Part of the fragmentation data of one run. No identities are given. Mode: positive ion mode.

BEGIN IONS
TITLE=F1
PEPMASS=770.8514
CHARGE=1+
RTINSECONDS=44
90.9764 23
158.9639 46
226.9513 100
END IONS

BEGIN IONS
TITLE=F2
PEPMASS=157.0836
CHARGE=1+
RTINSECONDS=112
88.9519 1
89.9951 1
94.0685 1
97.0276 2
97.0637 2
113.0226 2
115.9639 1
119.9920 1
123.9652 2
126.9557 5
129.0690 4
133.9494 3
142.0781 5
144.9659 5
151.9598 3
157.0837 100
END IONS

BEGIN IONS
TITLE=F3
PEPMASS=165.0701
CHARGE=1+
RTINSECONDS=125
95.0485 1
109.0643 1
119.0847 3
123.0432 2
123.0799 2
137.0591 2
137.0702 2
137.0957 3
147.0435 2
147.0797 4
165.0697 100
END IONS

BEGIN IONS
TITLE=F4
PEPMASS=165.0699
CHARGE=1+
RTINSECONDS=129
56.9862 1
65.9487 1
91.0540 1
95.0491 2
105.0696 2
109.0645 3
119.0852 3
123.0435 2
123.0801 3
137.0590 3
137.0957 3
147.0799 4
159.2055 2
165.0696 100
END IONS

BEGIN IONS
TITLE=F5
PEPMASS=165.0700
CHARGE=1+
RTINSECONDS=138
91.0537 1
95.0490 2
99.0017 1
105.0696 2
109.0643 2
119.0489 2
119.0851 3
122.9267 2
123.0796 3
137.0598 4
137.0951 2
147.0446 1
147.0798 4
165.0697 100
END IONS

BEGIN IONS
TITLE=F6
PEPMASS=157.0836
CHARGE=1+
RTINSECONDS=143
74.9711 2
78.8825 1
79.0953 2
97.0640 4
97.1108 1
115.0512 1
115.9631 2
119.0194 2
123.9648 2
126.9544 5
129.0691 5
133.9491 3
133.9737 3
142.0770 7
144.9652 3
151.9592 3
157.0833 100
END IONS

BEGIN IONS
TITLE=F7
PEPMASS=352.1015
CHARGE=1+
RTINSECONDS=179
52.9832 31
55.0666 29
56.9353 37
59.0216 29
64.9583 29
65.9351 31
71.0635 32
150.8262 29
155.1790 27
169.9240 31
219.1131 81
241.0735 37
289.1187 81
295.1667 39
321.1444 36
323.7818 39
335.1221 100
END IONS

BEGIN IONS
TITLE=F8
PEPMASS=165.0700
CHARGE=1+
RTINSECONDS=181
80.9958 1
105.0323 1
119.0844 2
123.0793 3
137.0586 2
137.0946 2
140.8831 1
147.0793 4
165.0696 100
END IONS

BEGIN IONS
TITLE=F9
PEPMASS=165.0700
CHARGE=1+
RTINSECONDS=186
50.9073 1
62.0708 1
75.0841 1
88.0863 1
109.0643 2
119.0853 2
120.0811 1
123.0804 3
137.0596 3
137.0956 2
139.9965 2
141.0650 1
141.9960 1
147.0807 3
165.0695 100
END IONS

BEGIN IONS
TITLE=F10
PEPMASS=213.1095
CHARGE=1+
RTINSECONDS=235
82.0285 2
83.8850 2
94.0644 2
95.0683 2
104.0205 2
120.0636 3
157.1006 2
185.0588 2
185.0950 3
195.1002 2
196.0941 2
198.1007 2
213.1085 100
END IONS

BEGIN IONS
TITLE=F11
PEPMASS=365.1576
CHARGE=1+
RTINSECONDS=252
117.9530 6
122.8736 4
130.0868 4
205.8631 4
207.0547 7
211.1132 5
215.1075 5
233.0698 9
239.1083 4
251.0810 4
277.0965 8
297.8613 5
301.1216 5
321.1221 9
330.4063 4
347.1252 11
347.1664 100
365.1527 84
END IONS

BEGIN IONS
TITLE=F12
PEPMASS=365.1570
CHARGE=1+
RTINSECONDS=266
50.0342 3
52.0609 4
74.9091 3
92.0461 4
160.1232 3
204.9917 3
233.0704 7
239.2003 4
251.0801 7
273.1115 4
277.0950 8
287.0656 8
301.1079 4
319.1237 7
321.1220 12
347.1208 10
347.1661 46
365.1559 100
END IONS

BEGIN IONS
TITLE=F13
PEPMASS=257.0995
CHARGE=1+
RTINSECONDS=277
60.9985 2
153.1977 3
178.1098 2
183.0802 3
197.0952 5
211.1114 5
215.1074 2
228.8586 2
257.0993 100
END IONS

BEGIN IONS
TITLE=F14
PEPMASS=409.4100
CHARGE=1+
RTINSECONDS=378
57.9925 4
71.8797 4
146.1713 4
166.0225 5
186.2217 100
208.9206 5
265.1026 5
275.9879 8
289.1430 6
304.7963 5
346.3544 5
391.6993 5
END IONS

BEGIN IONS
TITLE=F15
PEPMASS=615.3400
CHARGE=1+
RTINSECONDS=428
614.3440 14
615.3458 100
END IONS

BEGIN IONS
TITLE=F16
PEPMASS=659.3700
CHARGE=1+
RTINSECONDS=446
66.9702 1
92.0073 1
117.0474 1
166.1227 1
241.7626 1
248.1274 1
361.1288 1
659.3714 100
END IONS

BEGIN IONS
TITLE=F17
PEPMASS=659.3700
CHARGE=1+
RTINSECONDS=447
84.9118 1
104.0336 1
180.9176 1
219.1306 1
277.7715 1
302.1420 1
506.3177 1
659.3715 100
END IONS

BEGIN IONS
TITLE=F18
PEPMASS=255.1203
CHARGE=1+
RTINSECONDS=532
86.0610 3
141.1017 3
149.9848 3
162.8647 3
169.1003 3
192.2248 3
195.1001 3
195.1166 4
195.9359 3
209.0952 3
209.1320 4
209.9750 3
213.0909 3
213.1267 5
227.1058 5
227.1426 3
237.1275 4
255.1197 100
END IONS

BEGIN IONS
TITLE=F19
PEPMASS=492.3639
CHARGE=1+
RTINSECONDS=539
253.2278 11
265.2257 4
270.2542 8
300.2642 37
330.2742 9
416.3115 7
424.3165 5
442.3272 100
460.3382 79
492.3644 25
END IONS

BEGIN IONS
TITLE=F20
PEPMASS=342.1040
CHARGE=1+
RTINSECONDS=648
268.9779 14
282.0465 6
284.0254 9
285.0095 33
286.9890 5
303.0199 17
308.0616 10
324.0930 100
END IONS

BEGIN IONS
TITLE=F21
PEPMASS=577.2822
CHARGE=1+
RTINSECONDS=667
67.9288 4
68.9947 4
92.9843 4
107.0346 5
119.8794 4
152.8405 4
203.9779 4
255.9045 5
259.9170 4
268.7516 4
321.9361 5
407.1888 11
421.3439 5
470.5404 4
514.2247 5
519.2768 29
528.3858 4
577.2797 100
END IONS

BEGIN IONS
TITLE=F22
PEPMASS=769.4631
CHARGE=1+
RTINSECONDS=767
71.8802 4
74.8741 4
93.8917 5
98.0954 5
124.9101 4
321.0325 7
361.8387 5
387.2607 5
422.3591 5
673.4211 20
691.4280 53
702.5720 5
709.4401 100
710.4274 5
751.4476 12
769.4607 85
END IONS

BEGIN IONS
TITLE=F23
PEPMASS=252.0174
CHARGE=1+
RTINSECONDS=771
61.0743 5
67.9946 5
72.9681 5
83.9941 5
96.0372 5
103.0708 6
188.0254 5
199.9120 5
229.0012 100
230.9794 6
230.9976 24
234.1122 6
247.0113 43
249.0107 9
END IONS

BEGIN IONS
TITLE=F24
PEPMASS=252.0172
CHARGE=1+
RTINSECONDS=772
58.0100 6
70.0779 6
80.9819 7
103.8928 10
168.0361 6
199.9261 6
229.0011 100
230.9982 16
247.0114 42
END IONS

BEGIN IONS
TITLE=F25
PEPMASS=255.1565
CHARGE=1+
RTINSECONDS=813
84.9516 6
85.9785 5
98.9089 5
136.8814 6
174.0019 6
191.0560 5
255.1563 100
END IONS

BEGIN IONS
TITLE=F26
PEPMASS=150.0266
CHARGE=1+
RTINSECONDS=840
66.0417 1
94.0364 1
112.0465 1
121.0282 2
122.0316 11
150.0267 100
END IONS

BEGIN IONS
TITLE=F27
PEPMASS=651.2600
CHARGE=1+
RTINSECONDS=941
336.1207 65
337.1238 100
338.1263 68
END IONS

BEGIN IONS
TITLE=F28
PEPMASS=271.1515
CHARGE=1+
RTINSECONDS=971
76.0311 5
107.1137 5
139.0743 5
192.0326 5
192.0487 8
229.1559 8
253.1962 5
271.1498 100
END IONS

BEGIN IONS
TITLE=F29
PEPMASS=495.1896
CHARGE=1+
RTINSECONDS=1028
57.9068 5
83.0489 38
127.0152 26
147.1160 9
175.0148 13
179.0458 21
181.0259 87
195.0419 27
197.1086 6
199.0349 9
227.0470 27
239.0463 5
257.0560 10
283.1100 28
313.1189 100
350.2218 5
369.1827 63
439.1242 19
END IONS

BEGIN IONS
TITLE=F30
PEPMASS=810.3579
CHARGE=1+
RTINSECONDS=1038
135.0804 10
147.0791 6
156.0638 3
161.0956 11
173.0958 34
234.1119 100
290.1381 16
483.2104 7
END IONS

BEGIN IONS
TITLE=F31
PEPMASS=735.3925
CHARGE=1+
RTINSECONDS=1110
139.1104 6
203.1265 8
225.1094 23
235.1327 6
241.1429 16
253.1420 11
275.1259 10
293.1354 100
309.1693 16
331.1518 16
365.2744 3
380.3864 3
465.2462 26
469.0369 3
506.4032 3
533.2709 56
735.3815 11
END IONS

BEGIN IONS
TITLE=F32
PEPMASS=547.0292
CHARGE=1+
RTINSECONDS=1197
71.9075 4
76.9121 3
103.0535 13
131.0489 100
136.9751 3
150.1025 11
191.1607 4
197.9230 3
229.0318 4
270.0699 4
343.1989 3
390.9358 5
398.9789 4
418.1972 4
END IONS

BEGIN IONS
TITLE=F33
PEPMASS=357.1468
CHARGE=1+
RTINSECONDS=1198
55.9557 5
60.0644 4
81.8834 5
95.0859 5
103.9714 5
106.9595 5
134.8909 5
152.0180 7
182.8389 6
214.0449 5
329.1705 6
355.2479 5
357.1460 100
END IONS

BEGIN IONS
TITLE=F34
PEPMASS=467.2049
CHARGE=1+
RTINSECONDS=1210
62.9816 4
198.9647 100
224.9434 4
242.9546 52
311.0899 80
355.0797 82
467.2047 27
END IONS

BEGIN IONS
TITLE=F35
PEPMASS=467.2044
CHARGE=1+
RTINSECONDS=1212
62.9816 3
198.9645 100
224.9433 6
242.9543 60
311.0895 71
355.0792 81
385.3097 3
467.2028 27
END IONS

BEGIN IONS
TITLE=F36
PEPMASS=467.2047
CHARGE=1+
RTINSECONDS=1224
198.9645 100
224.9432 6
242.9543 58
311.0897 76
355.0794 79
467.2039 27
END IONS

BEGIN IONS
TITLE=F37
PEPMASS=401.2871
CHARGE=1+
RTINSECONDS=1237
53.9663 5
56.8961 5
86.9737 5
92.8952 6
92.9412 5
99.8623 5
152.0159 5
245.0815 6
369.6660 5
401.2878 100
END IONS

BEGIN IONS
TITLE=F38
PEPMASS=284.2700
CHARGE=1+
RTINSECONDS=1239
53.9822 56
57.9250 55
62.9641 61
84.0883 69
91.1087 70
132.0285 62
133.8803 65
151.1983 66
165.1966 100
206.8695 62
238.2463 63
249.2478 99
END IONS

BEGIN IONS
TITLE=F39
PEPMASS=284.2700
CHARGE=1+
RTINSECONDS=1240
51.0679 81
69.0693 78
86.0507 97
86.8823 79
88.8759 100
112.0832 95
117.0199 99
125.8767 78
163.0699 99
164.1655 87
END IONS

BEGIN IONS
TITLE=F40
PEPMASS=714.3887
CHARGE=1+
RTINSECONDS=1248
83.0489 16
181.0259 33
189.0306 8
227.0465 8
241.0627 4
245.0931 12
257.0578 4
283.1092 18
313.1195 49
369.1821 100
501.1456 4
557.2056 17
613.2675 10
END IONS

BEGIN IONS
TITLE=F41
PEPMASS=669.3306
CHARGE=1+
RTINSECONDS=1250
83.0487 35
147.1154 7
175.0139 10
181.0257 79
189.0309 17
227.0466 20
231.0774 4
241.0607 11
245.0934 22
257.0544 5
283.1086 22
313.1191 70
353.1841 4
369.1822 100
435.8188 4
455.1541 4
501.1397 7
557.2042 15
END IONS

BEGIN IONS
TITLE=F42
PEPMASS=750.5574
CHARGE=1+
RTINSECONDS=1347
51.8969 6
64.8924 5
71.0852 18
78.1076 7
152.2001 6
178.8157 7
327.0776 95
350.2056 6
453.2177 100
492.8544 5
526.0038 6
541.4062 6
579.3580 50
602.9455 6
634.0203 6
693.2814 6
730.2293 6
736.6720 6
END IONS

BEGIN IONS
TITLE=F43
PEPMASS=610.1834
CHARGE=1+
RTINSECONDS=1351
73.0464 11
91.0571 100
114.0733 10
149.0448 18
167.0551 53
221.0844 18
225.0427 10
239.0947 76
268.9777 28
281.0495 10
285.0094 90
286.9886 13
299.0614 95
303.0201 41
344.9763 26
355.0691 58
373.0804 9
418.9948 34
END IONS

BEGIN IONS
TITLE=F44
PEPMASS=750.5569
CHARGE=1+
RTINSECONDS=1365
71.0853 12
85.1004 8
327.0777 92
453.2180 100
579.3583 41
705.4954 5
END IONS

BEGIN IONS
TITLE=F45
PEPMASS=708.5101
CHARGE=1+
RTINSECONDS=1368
383.1414 5
439.2024 33
495.2649 100
551.3271 20
END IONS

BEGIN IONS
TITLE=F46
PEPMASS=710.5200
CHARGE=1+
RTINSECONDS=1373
97.8957 3
134.1259 4
253.8675 4
384.1431 8
385.1426 5
439.1975 8
440.2061 35
441.2083 24
450.3089 3
495.2653 18
496.2686 88
497.2718 100
500.9362 4
536.1779 3
552.3309 16
553.3338 26
568.9468 3
589.7025 3
END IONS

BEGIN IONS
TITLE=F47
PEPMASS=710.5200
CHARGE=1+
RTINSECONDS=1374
68.0146 3
101.9524 3
116.8932 3
250.1337 3
286.7213 3
383.1385 4
384.1456 4
407.8415 3
439.2004 11
440.2064 35
441.2086 27
495.2660 21
496.2685 87
497.2713 100
552.3298 11
553.3337 25
609.4014 3
679.6254 3
END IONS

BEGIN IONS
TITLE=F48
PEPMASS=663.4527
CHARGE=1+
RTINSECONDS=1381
383.1400 28
439.2024 85
495.2650 100
551.3268 7
END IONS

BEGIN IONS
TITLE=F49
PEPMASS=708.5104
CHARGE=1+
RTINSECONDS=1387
329.0826 4
360.2642 4
383.1389 5
439.2021 42
495.2648 100
495.3239 4
551.3257 21
END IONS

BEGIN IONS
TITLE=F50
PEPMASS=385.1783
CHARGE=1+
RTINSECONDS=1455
55.9971 6
63.9265 6
67.9894 5
102.8741 6
285.9245 6
385.1786 100
END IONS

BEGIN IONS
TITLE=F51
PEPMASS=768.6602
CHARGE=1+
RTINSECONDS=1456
64.9337 5
73.9231 5
126.0549 33
146.9564 5
152.0180 5
255.0997 5
324.6828 5
348.3238 14
358.3092 10
376.3206 100
459.1331 5
565.2762 5
654.8823 6
686.1423 5
768.6506 16
END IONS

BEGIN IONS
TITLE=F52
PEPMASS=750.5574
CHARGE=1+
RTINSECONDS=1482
64.0523 8
71.0849 11
85.1004 13
86.0243 6
99.8902 6
120.1169 7
177.9751 7
219.0146 6
325.7492 7
327.0778 100
345.0020 6
351.1213 6
452.6508 6
453.2190 74
579.3638 34
624.7517 6
705.4934 11
737.3895 7
END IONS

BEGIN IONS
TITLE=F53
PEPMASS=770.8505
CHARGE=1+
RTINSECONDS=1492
90.9762 22
158.9637 49
226.9510 100
END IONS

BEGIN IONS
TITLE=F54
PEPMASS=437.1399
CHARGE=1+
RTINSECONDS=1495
116.9716 16
191.0362 56
205.0518 26
207.0311 44
217.0522 14
219.0676 21
232.0755 53
233.0831 100
246.0909 79
247.0983 28
249.0777 14
273.1162 18
274.1225 18
311.1505 15
334.1668 60
409.1177 14
414.1235 34
432.1340 59
END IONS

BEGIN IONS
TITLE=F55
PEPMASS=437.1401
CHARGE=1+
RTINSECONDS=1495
116.9717 13
191.0361 51
205.0515 24
207.0312 33
208.0393 15
219.0674 27
231.0693 19
232.0754 56
233.0831 100
246.0909 75
247.0983 23
249.0780 16
273.1158 16
274.1227 18
311.1508 15
334.1671 50
414.1239 31
432.1341 59
END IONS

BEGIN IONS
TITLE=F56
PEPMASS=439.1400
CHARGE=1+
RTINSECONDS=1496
118.9669 16
193.0316 60
207.0471 27
209.0265 34
221.0630 27
233.0627 19
233.0829 19
234.0709 53
235.0785 100
247.0793 16
248.0861 77
249.0935 23
276.1187 17
336.1622 54
411.1136 15
416.1201 29
434.1302 67
439.1362 14
END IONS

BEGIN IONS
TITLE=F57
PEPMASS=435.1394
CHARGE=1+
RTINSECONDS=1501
91.0538 7
267.0831 7
269.0966 7
285.0939 4
313.3015 4
345.9063 5
351.0722 4
361.0747 7
365.0739 4
367.0675 10
369.0806 39
381.0334 4
389.1093 34
394.1169 10
407.1182 100
412.1237 40
430.1328 26
435.1409 7
END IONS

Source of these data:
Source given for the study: environmental samples
Mass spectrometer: Q Exactive
Preparation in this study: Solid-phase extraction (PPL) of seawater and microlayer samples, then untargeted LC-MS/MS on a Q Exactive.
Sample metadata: extract: solid-phase extraction (PPL); material: sea surface microlayer; setting: seaspray mesocosm
Project: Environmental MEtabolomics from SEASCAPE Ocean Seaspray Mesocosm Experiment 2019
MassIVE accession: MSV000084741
